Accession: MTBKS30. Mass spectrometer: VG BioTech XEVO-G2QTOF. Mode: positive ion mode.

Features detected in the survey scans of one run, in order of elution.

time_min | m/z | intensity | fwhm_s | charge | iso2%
5.66 | 525.257 | 1.1e3 | 1 | - | -
5.66 | 576.315 | 7.5e2 | 1 | - | -
5.66 | 435.238 | 6.6e2 | 1 | - | -
5.66 | 594.291 | 9.7e2 | 1 | - | -
5.66 | 551.216 | 5.7e2 | 1 | - | -
5.67 | 722.345 | 1.9e3 | 3 | - | -
5.67 | 407.259 | 1.3e3 | 2 | 1 | -
5.67 | 535.216 | 6.5e2 | 1 | - | -
5.67 | 526.277 | 6.3e2 | 1 | - | -
5.67 | 391.127 | 6.3e2 | 1 | - | -
5.67 | 1073.535 | 6.0e2 | 1 | - | -
5.67 | 451.258 | 5.4e2 | 1 | - | -
5.67 | 583.228 | 1.5e3 | 1 | - | -
5.67 | 405.279 | 1.1e3 | 1 | - | -
5.67 | 594.330 | 7.8e2 | 1 | - | -
5.67 | 417.240 | 8.4e2 | 2 | - | -
5.67 | 406.205 | 7.4e2 | 3 | 1 | -
5.67 | 391.121 | 5.6e2 | 2 | - | -
5.67 | 205.071 | 1.1e3 | 4 | - | -
5.67 | 595.320 | 7.5e2 | 1 | - | -
5.67 | 547.256 | 1.3e3 | 1 | - | -
5.67 | 177.054 | 1.1e3 | 4 | - | -
5.68 | 99.080 | 5.8e2 | 2 | - | -
5.68 | 187.061 | 8.8e2 | 3 | - | -
5.68 | 576.298 | 8.3e2 | 2 | - | -
5.68 | 466.269 | 7.3e2 | 2 | - | -
5.68 | 595.311 | 6.3e2 | 2 | - | -
5.68 | 723.337 | 7.4e2 | 3 | - | -
5.68 | 459.165 | 7.2e2 | 2 | - | -
5.68 | 583.211 | 7.0e2 | 1 | - | -
5.68 | 339.109 | 6.5e2 | 2 | - | -
5.68 | 417.243 | 6.4e2 | 1 | - | -
5.68 | 594.297 | 1.1e3 | 1 | - | -
5.68 | 426.307 | 6.4e2 | 1 | - | -
5.68 | 444.319 | 6.0e2 | 3 | - | -
5.68 | 442.313 | 5.4e2 | 1 | - | -
5.69 | 1073.521 | 6.3e2 | 1 | 1 | -
5.69 | 541.266 | 6.1e2 | 1 | 1 | -
5.69 | 535.220 | 6.4e2 | 1 | - | -
5.69 | 595.248 | 1.7e3 | 1 | - | -
5.69 | 526.271 | 1.1e3 | 2 | - | -
5.69 | 547.247 | 5.6e2 | 1 | - | -
5.70 | 469.251 | 7.5e2 | 1 | - | -
5.70 | 408.295 | 7.2e2 | 2 | - | -
5.70 | 259.201 | 6.9e2 | 1 | - | -
5.70 | 329.248 | 6.1e2 | 1 | - | -
5.70 | 647.372 | 5.9e2 | 0 | - | -
5.70 | 548.323 | 1.4e3 | 3 | 1 | -
5.70 | 576.288 | 5.8e2 | 1 | - | -
5.70 | 509.182 | 1.2e3 | 2 | 1 | -
5.70 | 689.348 | 1.0e3 | 1 | - | -
5.70 | 1007.545 | 8.5e2 | 1 | - | -
5.70 | 444.311 | 6.9e2 | 1 | - | -
5.70 | 439.288 | 6.3e2 | 1 | - | -
5.70 | 549.326 | 6.9e2 | 1 | - | -
5.70 | 470.259 | 6.0e2 | 1 | - | -
5.71 | 567.223 | 1.2e3 | 1 | - | -
5.71 | 467.245 | 7.6e2 | 2 | - | -
5.71 | 548.337 | 6.4e2 | 1 | - | -
5.71 | 170.090 | 1.1e3 | 3 | - | -
5.71 | 187.096 | 6.7e2 | 0 | - | -
5.71 | 237.163 | 6.2e2 | 2 | - | -
5.71 | 671.328 | 1.2e3 | 1 | - | -
5.71 | 123.080 | 1.1e3 | 4 | - | -
5.71 | 749.361 | 1.0e3 | 1 | - | -
5.71 | 1088.502 | 9.6e2 | 3 | 1 | -
5.71 | 259.205 | 9.2e2 | 1 | - | -
5.71 | 672.352 | 7.6e2 | 1 | - | -
5.71 | 524.263 | 1.8e3 | 5 | - | -
5.71 | 171.101 | 7.5e2 | 3 | - | -
5.71 | 828.432 | 6.3e2 | 3 | - | -
5.71 | 1087.493 | 1.6e3 | 3 | - | -
5.71 | 709.373 | 1.2e3 | 3 | 1 | -
5.71 | 273.220 | 1.1e3 | 4 | - | -
5.71 | 653.318 | 7.1e2 | 2 | - | -
5.72 | 255.210 | 1.9e3 | 3 | 1 | -
5.72 | 469.258 | 1.8e3 | 3 | - | -
5.72 | 805.345 | 1.4e3 | 3 | 1 | -
5.72 | 1351.626 | 1.4e3 | 2 | 1 | -
5.72 | 519.334 | 1.0e3 | 3 | 1 | -
5.72 | 812.444 | 9.1e2 | 1 | 1 | -
5.72 | 526.279 | 8.9e2 | 2 | - | -
5.72 | 449.231 | 8.5e2 | 2 | - | -
5.72 | 187.094 | 5.9e2 | 3 | - | -
5.72 | 251.180 | 8.6e2 | 3 | - | -
5.72 | 690.345 | 9.6e2 | 3 | - | -
5.72 | 501.335 | 9.2e2 | 2 | - | -
5.72 | 1351.659 | 9.1e2 | 2 | - | -
5.72 | 1352.589 | 7.2e2 | 3 | - | -
5.74 | 749.395 | 1.1e3 | 2 | - | -
5.74 | 469.270 | 1.2e3 | 2 | - | -
5.74 | 255.219 | 8.0e2 | 2 | - | -
5.75 | 231.048 | 7.8e2 | 1 | - | -
5.75 | 229.179 | 6.8e2 | 2 | - | -
5.75 | 170.086 | 7.6e2 | 2 | - | -
5.75 | 451.242 | 7.6e2 | 1 | 1 | -
5.75 | 229.183 | 5.5e2 | 3 | - | -
5.75 | 469.248 | 1.2e3 | 3 | - | -
5.75 | 805.374 | 6.3e2 | 1 | - | -
5.75 | 567.244 | 5.8e2 | 1 | - | -
5.75 | 425.307 | 9.4e2 | 1 | - | -
5.76 | 470.265 | 6.0e2 | 1 | - | -
5.76 | 785.411 | 8.1e2 | 1 | - | -
5.76 | 590.268 | 9.8e2 | 1 | - | -
5.76 | 451.249 | 8.5e2 | 1 | - | -
5.76 | 708.366 | 1.7e3 | 1 | - | -
5.76 | 576.296 | 5.7e2 | 2 | - | -
5.77 | 249.182 | 8.1e2 | 2 | - | -
5.77 | 591.286 | 5.4e2 | 1 | 1 | 26
5.77 | 590.289 | 7.6e2 | 1 | - | -
5.77 | 301.216 | 1.2e3 | 2 | - | -
5.77 | 591.275 | 5.9e2 | 1 | 1 | 24
5.78 | 459.311 | 1.3e3 | 3 | - | -
5.78 | 203.179 | 7.9e2 | 1 | - | -
5.78 | 590.279 | 1.3e3 | 3 | - | -
5.78 | 501.316 | 8.1e2 | 1 | 1 | -
5.78 | 329.245 | 7.1e2 | 2 | - | -
5.78 | 768.365 | 5.7e2 | 1 | - | -
5.78 | 111.019 | 8.9e2 | 3 | - | -
5.78 | 217.192 | 6.1e2 | 1 | - | -
5.78 | 784.402 | 5.4e2 | 1 | - | -
5.78 | 255.208 | 8.6e2 | 2 | - | -
5.78 | 235.207 | 7.8e2 | 2 | - | -
5.78 | 158.963 | 7.3e2 | 1 | - | -
5.79 | 127.038 | 9.6e2 | 10 | - | -
5.79 | 501.323 | 6.8e2 | 1 | - | -
5.79 | 158.959 | 6.7e2 | 2 | - | -
5.79 | 311.236 | 6.6e2 | 2 | - | -
5.79 | 469.260 | 1.5e3 | 0 | - | -
5.79 | 217.195 | 7.0e2 | 2 | - | -
5.79 | 471.275 | 5.7e2 | 1 | - | -
5.79 | 707.340 | 6.9e2 | 1 | - | -
5.79 | 424.283 | 6.6e2 | 1 | - | -
5.79 | 443.314 | 6.4e2 | 1 | - | -
5.79 | 287.238 | 5.7e2 | 2 | - | -
5.80 | 171.099 | 8.8e2 | 3 | - | -
5.80 | 470.249 | 5.8e2 | 1 | - | -
5.80 | 1035.450 | 6.2e2 | 1 | - | -
5.80 | 1351.615 | 8.4e2 | 4 | - | -
5.80 | 424.300 | 7.4e2 | 1 | - | -
5.80 | 439.284 | 1.0e3 | 2 | 1 | -
5.80 | 1351.588 | 6.7e2 | 1 | 1 | -
5.81 | 705.357 | 5.7e2 | 1 | - | -
5.81 | 551.226 | 7.3e2 | 2 | 1 | -
5.81 | 405.284 | 6.4e2 | 1 | - | -
5.81 | 1097.436 | 7.1e2 | 1 | - | -
5.81 | 1352.608 | 5.8e2 | 2 | - | -
5.81 | 452.260 | 1.0e3 | 1 | - | -
5.81 | 405.270 | 6.6e2 | 2 | - | -
5.81 | 612.279 | 5.8e2 | 1 | - | -
5.81 | 1055.468 | 8.6e2 | 1 | - | -
5.81 | 1073.519 | 8.5e2 | 1 | - | -
5.82 | 1036.497 | 1.2e3 | 1 | - | -
5.82 | 442.302 | 1.1e3 | 1 | - | -
5.82 | 1073.488 | 1.0e3 | 1 | - | -
5.82 | 1152.486 | 8.2e2 | 1 | 1 | 29
5.82 | 1116.450 | 6.5e2 | 1 | - | -
5.82 | 283.171 | 1.6e3 | 3 | - | -
5.82 | 177.054 | 1.3e3 | 4 | - | -
5.82 | 999.476 | 5.8e2 | 1 | - | -
5.82 | 974.537 | 6.2e2 | 2 | - | -
5.82 | 1000.470 | 6.1e2 | 2 | - | -
5.82 | 397.216 | 6.0e2 | 1 | - | -
5.82 | 365.143 | 5.4e2 | 2 | - | -
5.82 | 1097.421 | 1.6e3 | 3 | - | -
5.82 | 513.193 | 1.5e3 | 4 | - | -
5.82 | 1153.452 | 1.3e3 | 1 | - | -
5.82 | 551.215 | 1.3e3 | 3 | - | -
5.82 | 1135.460 | 9.1e2 | 1 | - | -
5.82 | 416.232 | 7.8e2 | 2 | - | -
5.82 | 1173.460 | 6.9e2 | 2 | - | -
5.82 | 265.158 | 6.6e2 | 1 | - | -
5.82 | 630.290 | 6.0e2 | 2 | - | -
5.82 | 439.277 | 5.5e2 | 1 | - | -
5.82 | 1115.436 | 1.6e3 | 1 | - | -
5.82 | 1018.469 | 1.4e3 | 1 | 1 | -
5.82 | 283.168 | 1.4e3 | 2 | - | -
5.82 | 1173.479 | 9.0e2 | 1 | - | -
5.82 | 602.273 | 7.8e2 | 2 | 1 | -
5.82 | 707.358 | 6.0e2 | 1 | - | -
5.83 | 612.275 | 6.8e2 | 1 | - | -
5.83 | 453.254 | 6.3e2 | 2 | - | -
5.83 | 1153.466 | 1.3e3 | 0 | 1 | -
5.83 | 1036.454 | 9.6e2 | 1 | - | -
5.83 | 1098.430 | 8.2e2 | 1 | 1 | -
5.83 | 471.268 | 6.9e2 | 4 | - | -
5.83 | 171.090 | 5.7e2 | 1 | - | -
5.83 | 937.513 | 5.4e2 | 2 | 1 | -
5.83 | 999.456 | 8.4e2 | 3 | - | -
5.83 | 513.208 | 7.7e2 | 1 | - | -
5.83 | 1037.471 | 7.0e2 | 1 | - | -
5.84 | 488.275 | 1.3e3 | 4 | - | -
5.84 | 1097.380 | 6.1e2 | 1 | - | -
5.84 | 937.493 | 5.9e2 | 1 | 1 | -
5.84 | 423.278 | 6.2e2 | 1 | - | -
5.84 | 973.530 | 1.0e3 | 3 | - | -
5.84 | 1098.410 | 6.9e2 | 0 | - | -
5.84 | 1169.959 | 6.4e2 | 3 | - | -
5.84 | 301.180 | 1.4e3 | 5 | - | -
5.84 | 1116.433 | 9.6e2 | 2 | - | -
